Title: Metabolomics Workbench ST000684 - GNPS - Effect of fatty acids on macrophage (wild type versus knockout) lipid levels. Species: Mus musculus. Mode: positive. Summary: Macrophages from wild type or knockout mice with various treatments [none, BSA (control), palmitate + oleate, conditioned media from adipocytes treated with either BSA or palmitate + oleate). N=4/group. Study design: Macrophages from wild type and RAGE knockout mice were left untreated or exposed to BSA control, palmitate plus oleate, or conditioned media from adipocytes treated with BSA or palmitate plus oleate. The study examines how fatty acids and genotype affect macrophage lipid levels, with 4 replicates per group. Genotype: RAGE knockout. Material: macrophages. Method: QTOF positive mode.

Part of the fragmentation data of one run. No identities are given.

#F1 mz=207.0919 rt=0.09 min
59.0474	127
73.0680	930
89.0582	117
124.0738	231
131.1051	676
147.0558	151
148.1123	366
151.0266	204
151.0682	204
161.1114	158
165.1018	213
165.9676	160
189.1352	114
207.0939	999

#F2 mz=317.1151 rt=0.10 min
59.0618	90
98.9743	89
196.9100	37
196.9415	39
216.9503	42
256.9625	649
257.2603	33
258.2437	59
282.1633	38
282.2342	38
282.2543	36
300.1485	44
300.2339	96
317.1143	999

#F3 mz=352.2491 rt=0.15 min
59.0618	83
74.0975	999
88.1123	33
149.0257	87
223.1046	49
268.0892	31
274.9358	170
279.0938	130
294.1440	73
310.1989	53
317.2780	42
335.2608	35
335.2860	107
352.2526	960

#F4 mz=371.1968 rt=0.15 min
59.0625	777
101.0599	17
111.0413	47
123.0814	18
129.0535	81
147.0617	38
166.9514	28
248.9216	17
259.1915	49
268.9770	81
310.9678	24
354.2135	31
354.2686	21
371.1958	999

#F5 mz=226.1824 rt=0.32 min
59.0632	46
84.0811	125
101.1059	34
125.1049	34
143.1139	45
143.1514	999
163.1445	36
167.1538	36
180.1733	30
184.1112	52
184.1397	35
208.1705	62
209.1377	76
226.1817	475

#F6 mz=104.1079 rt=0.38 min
58.0669	279
59.0735	20
60.0828	389
104.1060	999

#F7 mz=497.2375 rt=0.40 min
136.9393	224
218.9424	184
234.9157	85
300.9464	59
316.9202	206
317.1154	10
332.8954	43
398.9223	64
414.8974	16
497.2354	999

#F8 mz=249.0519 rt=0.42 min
91.0648	18
104.1088	17
132.1373	16
150.9732	39
166.1384	13
166.9483	342
200.1008	14
207.0211	14
214.1487	20
231.1320	13
231.1513	23
232.1201	14
232.1599	14
249.0514	999

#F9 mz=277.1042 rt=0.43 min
91.0578	11
96.9264	31
112.8966	132
142.1586	23
143.1613	13
157.0504	31
178.9514	10
184.2066	24
185.2067	26
195.0006	10
203.0863	18
231.0805	10
259.1515	13
277.1002	999

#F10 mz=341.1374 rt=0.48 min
59.0615	26
176.8768	22
185.0782	12
195.1108	15
240.1035	12
241.0519	13
281.1338	15
291.1912	13
305.1462	17
309.1645	23
323.2280	13
323.2684	19
324.2388	15
341.1383	999

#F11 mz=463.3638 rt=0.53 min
88.1127	583
376.2589	109
463.3624	999

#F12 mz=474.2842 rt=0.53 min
59.0619	140
60.0645	22
88.0769	65
88.1128	999
99.0927	84
119.0860	32
295.1168	36
398.2502	25
414.2072	617
415.2121	34
439.2823	29
472.7452	44

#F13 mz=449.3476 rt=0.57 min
74.0979	142
376.2589	120
432.1783	8
449.3478	999

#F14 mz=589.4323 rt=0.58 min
154.1216	231
196.1678	43
214.1782	999
376.2558	72
589.4273	998

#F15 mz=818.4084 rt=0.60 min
119.0850	94
135.0792	24
281.1340	62
387.1796	266
404.2079	186
415.2091	999
432.2350	622
818.4085	428

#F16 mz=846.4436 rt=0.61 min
119.0852	88
135.0788	27
281.1389	44
415.2102	999
432.2367	574
460.2562	25
661.6136	26
846.4493	502

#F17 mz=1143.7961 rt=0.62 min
376.2587	559
393.2855	993
751.5112	328
768.5378	999
1143.7910	374

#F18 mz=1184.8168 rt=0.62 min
434.3113	999
809.5645	442
1184.8124	305

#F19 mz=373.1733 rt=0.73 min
59.0628	831
88.1124	23
271.9413	38
306.2097	26
320.2650	17
324.2296	24
337.2760	17
338.2207	18
338.2762	42
355.2795	20
356.1155	49
356.2442	36
356.2826	26
373.1765	999

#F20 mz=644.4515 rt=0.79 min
230.2462	999
365.1349	35
366.1361	25
366.3176	23
459.2787	76

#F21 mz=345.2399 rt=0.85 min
59.0624	81
145.0990	53
163.0733	139
164.0771	80
165.0820	84
262.9799	110
285.1663	189
296.2378	74
309.2214	59
327.2040	55
327.2352	166
328.0808	999
328.2560	72
345.2353	800

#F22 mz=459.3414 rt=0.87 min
59.0626	106
183.0735	38
230.2375	35
301.1440	320
339.2299	54
374.2744	36
399.1872	45
399.2211	45
406.3416	51
424.2848	38
442.2747	61
442.2998	61
442.3399	61
459.3373	999

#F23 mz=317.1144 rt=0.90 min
136.1211	24
249.1830	26
250.1925	72
256.9616	112
257.1904	59
264.2387	58
268.2003	73
281.2431	29
282.2507	333
299.2609	33
300.2225	50
300.2462	42
300.2664	104
317.1161	999

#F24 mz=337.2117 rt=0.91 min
59.0627	941
201.0471	36
216.9419	21
265.1797	23
279.0889	37
319.1610	50
319.2663	25
320.2854	33
337.2153	999

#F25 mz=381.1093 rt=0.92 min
59.0640	26
102.1283	131
103.1332	52
149.0194	22
172.9454	36
195.1238	25
239.1431	21
260.9558	44
299.1579	24
321.1307	20
321.1741	28
364.2658	25
364.3148	38
381.1118	999

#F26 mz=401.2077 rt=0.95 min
59.0622	597
88.1111	194
89.1146	52
296.9505	12
300.1627	15
313.1353	12
341.0941	17
341.1675	15
384.2841	23
401.2047	999

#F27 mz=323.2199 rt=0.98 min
59.0631	221
84.0850	268
104.9934	367
149.0247	182
193.1301	187
194.0799	166
221.1464	355
240.9805	186
249.1899	283
262.9760	526
263.1276	194
288.1987	304
305.2513	999
306.2602	784

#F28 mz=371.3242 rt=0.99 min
59.0628	999
129.0569	28
268.2634	340
353.2392	26
371.3267	125

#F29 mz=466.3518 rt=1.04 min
147.1169	49
184.0740	59
275.2391	188
293.2422	84
303.2300	130
365.1493	159
367.3021	143
377.2773	95
385.3064	427
403.3182	239
413.3081	249
431.3168	654
449.3245	999
466.3553	964

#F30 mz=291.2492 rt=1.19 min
59.0643	97
147.1128	76
157.1092	79
233.1247	156
240.0878	122
242.1835	257
242.2242	98
243.2545	73
256.1749	310
256.1841	208
273.1884	311
273.2218	78
274.1891	999
274.2511	104

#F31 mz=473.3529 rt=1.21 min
59.0618	208
184.0684	30
195.1032	22
301.1331	35
353.1836	27
400.2136	18
400.2379	28
413.2487	25
413.2810	32
415.3113	14
441.3439	15
455.3177	26
456.3736	21
473.3481	999

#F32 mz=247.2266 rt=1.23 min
88.1183	194
107.0688	245
121.0986	65
131.0926	68
147.0619	72
153.0926	183
159.1091	149
186.9965	81
188.0944	162
229.1245	358
229.1562	201
230.0773	179
230.1501	583
247.2266	999

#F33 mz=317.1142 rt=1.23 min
98.9774	27
213.2378	42
236.2462	28
240.2046	28
246.2252	69
254.2488	29
256.9644	189
257.1488	58
264.2408	105
282.2471	134
299.2528	39
300.2241	57
300.2640	152
317.1123	999

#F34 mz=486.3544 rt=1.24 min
59.0638	29
88.1123	295
102.1261	18
216.0596	22
339.3142	22
360.2258	52
399.2354	55
399.2534	24
425.2615	25
426.2925	44
437.3318	25
451.3242	19
451.3332	68
486.3570	999

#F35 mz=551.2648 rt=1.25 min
59.0623	103
119.0871	18
120.0880	38
272.2537	22
273.2623	37
301.1374	14
371.2084	16
413.3212	12
508.2485	55
534.1992	50
534.2568	73
534.2818	38
542.8718	19
551.2684	999

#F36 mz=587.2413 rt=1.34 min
59.0627	93
184.0783	11
301.1436	15
309.1408	19
309.2041	13
332.3234	28
390.2432	15
392.2525	12
527.2322	12
529.3295	17
529.3473	12
552.4569	17
569.3423	14
587.2474	999

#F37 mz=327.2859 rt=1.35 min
59.0622	326
98.9849	999
152.0596	419
153.0691	358
174.9862	329
215.0216	605
233.0346	366
250.9930	479
251.0533	419
263.1895	297
277.2156	419
295.2229	572
310.1795	358
310.2100	484

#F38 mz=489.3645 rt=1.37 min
59.0626	130
105.0703	59
125.1351	6
211.0927	21
211.1471	14
295.1834	17
369.1776	133
392.3469	117
409.3792	60
429.0387	72
471.2991	21
472.3338	32
472.3799	32
489.3643	999

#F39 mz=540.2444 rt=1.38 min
119.0850	34
184.0727	52
227.0513	21
327.2019	28
343.2025	33
379.1553	23
379.1714	29
405.1439	206
437.1965	31
445.1713	81
479.1948	135
495.2343	44
523.2224	999
540.2401	216

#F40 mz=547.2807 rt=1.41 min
59.0628	105
104.1101	40
165.0934	38
184.0719	391
185.0787	58
292.2313	107
383.1447	46
404.2339	125
486.3472	43
529.3698	81
530.1939	72
530.2650	44
530.3795	701
547.2783	999

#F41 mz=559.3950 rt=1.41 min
59.0623	104
184.0685	17
281.1285	28
301.1359	23
374.2514	12
418.2938	21
497.1839	23
499.1619	86
499.2316	14
499.2568	20
499.3388	14
500.2413	14
524.3750	14
559.3962	999

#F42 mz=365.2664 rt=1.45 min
59.0617	93
88.1105	36
149.0229	67
152.0950	25
205.0969	26
222.1232	35
281.1901	27
306.2230	25
320.2937	85
320.3193	36
329.2677	31
347.2607	27
348.3062	49
365.2647	999

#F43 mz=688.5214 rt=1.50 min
89.0615	11
133.0847	16
177.1102	13
184.0719	44
257.2474	10
301.2705	8
411.3129	14
483.3691	7
503.3028	33
505.3175	6
670.3795	16
670.4156	7
671.4938	117
688.5172	999

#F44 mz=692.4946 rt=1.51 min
184.0705	346
253.1958	135
283.2426	130
379.2983	114
397.3095	999
414.3343	976
577.5204	660
632.2541	60
634.3738	115
674.3577	77
674.3983	62
675.3347	161
675.4396	72
675.4764	114

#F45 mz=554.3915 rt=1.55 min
104.1062	24
184.0731	116
413.3032	44
478.3323	61
496.3396	999
554.3911	176

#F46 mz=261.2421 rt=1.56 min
89.0598	155
98.9747	999
99.9736	216
107.0826	113
139.9993	355
141.0047	179
158.9956	191
159.0260	106
159.9985	241
181.1550	68
201.0301	143
201.0565	131
201.0681	95
244.1900	105

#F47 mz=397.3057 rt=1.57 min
59.0638	35
159.1075	66
169.1029	32
197.1265	32
213.1639	43
278.2008	27
347.2702	49
351.3101	31
361.2686	56
361.3086	28
369.3166	85
379.2888	59
379.3087	157
397.3100	999

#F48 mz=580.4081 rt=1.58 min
124.9991	23
184.0719	593
217.1022	34
282.0697	24
301.1400	295
302.1450	313
364.2552	23
504.3398	49
522.3526	999

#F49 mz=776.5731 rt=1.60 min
133.0876	12
177.1126	9
184.0709	57
468.2737	10
591.3895	15
591.5054	16
591.5535	19
716.4025	14
716.4438	11
718.4248	258
758.4228	28
758.4872	17
759.5350	60
776.5728	999

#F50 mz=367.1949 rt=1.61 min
59.0623	9
88.1126	204
89.1153	65
149.0217	10
191.0363	18
219.0612	10
279.1648	12
280.0961	14
280.1797	14
307.2002	13
322.3089	21
349.2538	18
349.3065	13
367.1941	999

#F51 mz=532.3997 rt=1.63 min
88.1128	274
146.9833	57
241.1528	61
389.3033	57
390.3090	73
391.2863	999
435.3646	72
472.2115	86
472.2990	54
473.2547	131
473.2796	74
497.3493	138
515.4006	45
532.3964	909

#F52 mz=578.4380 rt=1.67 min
184.0754	29
215.0899	24
252.2680	63
264.2718	57
282.2790	999
300.2892	712
301.1392	77
364.2566	111
390.2813	37
437.2799	40
437.3060	77
518.2466	25
560.3314	32
578.4335	172

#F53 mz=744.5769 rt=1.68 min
184.0724	180
252.2625	23
282.2785	999
300.2890	554
478.3202	22
726.4088	23
726.4406	35
744.5822	998

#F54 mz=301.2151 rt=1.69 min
69.0721	20
180.9798	32
253.2724	99
265.2717	73
283.2819	999
284.2657	24
301.2147	356

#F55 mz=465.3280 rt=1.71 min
59.0616	113
184.0757	21
301.1425	66
303.2259	54
304.2209	34
304.2332	51
321.2427	28
367.1920	37
405.2223	39
405.2628	97
412.2834	24
429.3389	24
433.3269	80
465.3237	999

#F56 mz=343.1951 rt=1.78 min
59.0644	11
163.0727	25
165.0218	11
193.0594	10
233.0790	9
283.2605	34
284.2639	138
301.1405	23
302.1447	117
325.1958	10
325.2227	11
325.2769	18
326.2754	17
343.1935	999

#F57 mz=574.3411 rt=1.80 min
149.0225	471
205.0849	373
278.2822	30
279.1588	999
296.1847	44

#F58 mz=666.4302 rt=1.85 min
184.0733	194
463.3389	59
475.3356	31
481.3551	44
551.4985	818
606.3525	52
608.3891	158
608.4202	60
630.4158	30
648.3661	89
648.3979	59
648.4372	46
664.3257	47
666.4293	999

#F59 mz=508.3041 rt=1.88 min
104.1075	34
184.0731	30
308.3018	22
367.2836	999
379.1643	30
435.2364	24
491.2906	120
508.3070	566

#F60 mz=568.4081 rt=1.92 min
184.0712	106
492.3454	62
510.3551	999
568.4050	173

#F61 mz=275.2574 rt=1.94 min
57.0757	376
59.0573	575
71.0839	525
107.0676	387
112.9850	397
113.9533	798
119.0849	272
141.1660	296
154.9741	621
184.0764	338
205.1535	178
215.0201	548
222.1591	743
256.9713	999

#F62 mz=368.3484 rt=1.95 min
88.1121	77
89.1166	20
109.1028	26
184.0687	16
225.1013	17
273.2607	15
308.1893	20
309.2776	732
315.1649	17
323.3145	52
350.3101	24
351.1873	26
351.2733	55
368.3528	999

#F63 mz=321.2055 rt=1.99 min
149.0220	999
167.0334	65
191.0722	69
209.0776	68
279.1529	20
303.2428	32
321.2034	231

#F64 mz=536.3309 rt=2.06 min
104.1095	114
173.0793	699
184.0737	360
266.2835	149
296.0949	69
364.2594	999
395.3156	235
415.1928	169
476.2444	391
476.2945	84
493.2907	154
518.3131	78
518.3563	233
518.3865	101

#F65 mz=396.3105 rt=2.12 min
131.0847	71
133.1013	90
161.1313	73
171.1170	89
185.1300	98
189.1616	83
203.1776	152
245.2243	90
269.2260	325
287.2367	579
305.2478	97
361.2749	188
379.2821	999
396.3071	546

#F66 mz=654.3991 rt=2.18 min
184.0720	21
297.1985	18
469.3787	36
471.3391	49
477.3556	143
478.3634	101
553.4454	35
594.3616	30
595.3340	116
611.3131	19
618.3730	114
619.3798	48
636.4099	50
654.4062	999

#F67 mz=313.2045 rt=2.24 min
84.0875	24
91.0546	703
121.0281	39
149.0222	999
150.0238	25
205.0849	281
239.0753	41
278.1817	26
281.2446	51
295.1923	804
295.2717	27
296.2735	30

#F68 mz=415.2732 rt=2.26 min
295.1947	999
355.2133	229
397.3112	64

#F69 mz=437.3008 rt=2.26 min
261.0500	18
295.1942	568
336.2177	58
355.2167	71
377.1232	32
377.1974	385
395.2002	12
396.2685	12
437.3004	999

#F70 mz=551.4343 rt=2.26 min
295.1930	916
343.2268	27
365.2602	28
439.3028	50
469.2903	211
551.4330	999

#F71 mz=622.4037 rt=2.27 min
146.9774	10
184.0723	165
417.3357	9
439.3181	16
459.2215	9
463.3424	24
481.3539	33
506.2868	14
562.3082	27
563.3066	39
564.3763	11
604.3629	36
604.4029	14
622.4004	999

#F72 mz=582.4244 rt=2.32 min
184.0723	107
506.3609	71
524.3713	999
582.4206	197

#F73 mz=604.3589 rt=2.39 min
141.0539	19
184.0709	27
215.0911	100
306.1087	18
321.2084	30
322.2092	25
390.2781	134
463.3449	82
487.2806	46
542.2512	26
546.3513	110
586.3417	17
586.3712	25
604.3613	999

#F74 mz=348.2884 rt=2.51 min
57.0729	28
85.1003	31
95.0872	24
137.1325	27
239.2366	182
257.2454	61
313.2743	999
331.0066	32
331.2839	496
348.2894	558

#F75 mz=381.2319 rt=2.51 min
102.1292	145
103.0881	37
103.1300	72
140.1447	31
149.0194	35
173.0990	24
195.1202	38
252.0448	29
271.2455	41
289.2599	38
321.2103	999
363.2837	39
363.3127	49
381.2344	154

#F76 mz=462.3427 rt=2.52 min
59.0657	46
184.0728	49
285.2431	356
341.0223	183
365.3197	49
377.2398	50
403.2127	57
413.2965	63
421.1945	85
421.2491	127
421.3020	74
427.3044	999
445.1098	120
445.3296	76

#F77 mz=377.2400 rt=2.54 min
59.0631	16
98.9746	12
217.0522	42
256.9643	189
261.0453	39
294.1631	14
316.9967	20
317.0242	14
336.1830	54
336.2934	15
359.3268	16
360.2133	23
360.3298	12
377.2429	999

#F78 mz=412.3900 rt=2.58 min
59.0625	276
88.1108	29
100.1134	39
324.3199	44
353.2606	97
363.2960	34
371.2219	127
377.3370	54
394.3026	34
394.3662	41
395.3166	50
395.3519	48
395.4011	24
412.3892	999

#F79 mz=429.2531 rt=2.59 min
59.0630	34
295.1940	884
303.2284	22
309.2162	41
313.2090	29
369.2294	147
371.2207	22
380.3262	31
394.2440	22
412.1896	76
412.3131	25
429.2534	999

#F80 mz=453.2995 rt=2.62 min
59.0625	6
89.0593	15
133.0848	15
184.0750	10
239.1483	25
240.1512	19
400.3112	6
417.3606	8
418.3382	26
435.3825	9
436.2965	6
436.3731	207
436.4234	7
453.2972	999

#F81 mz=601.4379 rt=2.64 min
59.0629	17
89.0600	28
133.0845	46
177.1100	29
221.1366	14
313.3119	11
416.2592	36
454.3800	11
539.1898	15
583.2652	16
584.4578	18
592.9276	115
593.4298	47
601.4440	999

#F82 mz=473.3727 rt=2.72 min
59.0624	135
88.1127	35
184.0715	17
293.2314	17
295.1995	15
301.1385	25
353.2751	16
406.3347	13
413.2176	13
413.2746	22
413.2930	15
424.1382	8
455.2968	10
473.3714	999

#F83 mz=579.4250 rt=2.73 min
301.1405	999
570.9088	63
579.4291	307

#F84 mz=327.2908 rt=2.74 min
98.9844	999
151.0506	267
152.0627	354
153.0713	320
168.0587	362
174.9918	569
215.0246	670
215.0376	228
229.1017	360
233.0429	329
250.9907	419
251.0375	344
285.1399	385
295.2740	213

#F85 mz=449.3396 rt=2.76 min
59.0631	252
131.0924	17
184.0751	35
310.2749	26
348.3097	17
375.3213	40
376.3035	17
376.3197	84
389.3153	18
400.3269	24
414.3127	12
432.3210	55
432.3341	31
449.3357	999

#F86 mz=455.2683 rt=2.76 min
59.0635	69
301.1436	20
321.2113	999
377.2378	41
395.2439	206
414.2579	84
414.2811	24
423.3115	32
455.2733	875

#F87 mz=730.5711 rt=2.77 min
177.1146	35
184.0706	147
545.4197	278
545.4393	101
545.4581	39
668.3438	64
670.3409	82
672.4481	104
672.4819	36
712.4188	107
712.5128	44
713.4196	66
713.5344	177
730.5680	999

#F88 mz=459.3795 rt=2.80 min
59.0598	195
59.0656	255
209.1174	94
227.1386	98
301.1427	999
325.1907	117
339.2360	120
381.3204	391
399.2463	162
399.3190	356
401.3285	146
417.2764	149
418.2847	493
442.3414	102

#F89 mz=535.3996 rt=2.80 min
89.0608	37
133.0851	106
177.1100	52
221.1381	45
357.3289	40
406.2511	63
414.7549	30
419.2373	22
475.3016	50
475.3279	23
491.3356	19
526.8830	262
527.3895	55
535.3979	999

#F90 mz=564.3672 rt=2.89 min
173.0800	151
184.0702	31
294.3125	30
296.0869	16
392.2916	254
399.3237	29
423.3474	59
443.2226	155
461.2374	23
504.2793	294
529.3893	21
546.3428	31
546.3658	23
564.3674	999

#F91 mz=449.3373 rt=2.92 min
59.0630	466
88.1120	12
171.1105	19
184.0683	21
366.2130	12
376.3145	52
389.3333	12
391.2294	12
391.2825	12
414.3308	29
414.3586	13
431.2953	13
431.3460	26
449.3391	999
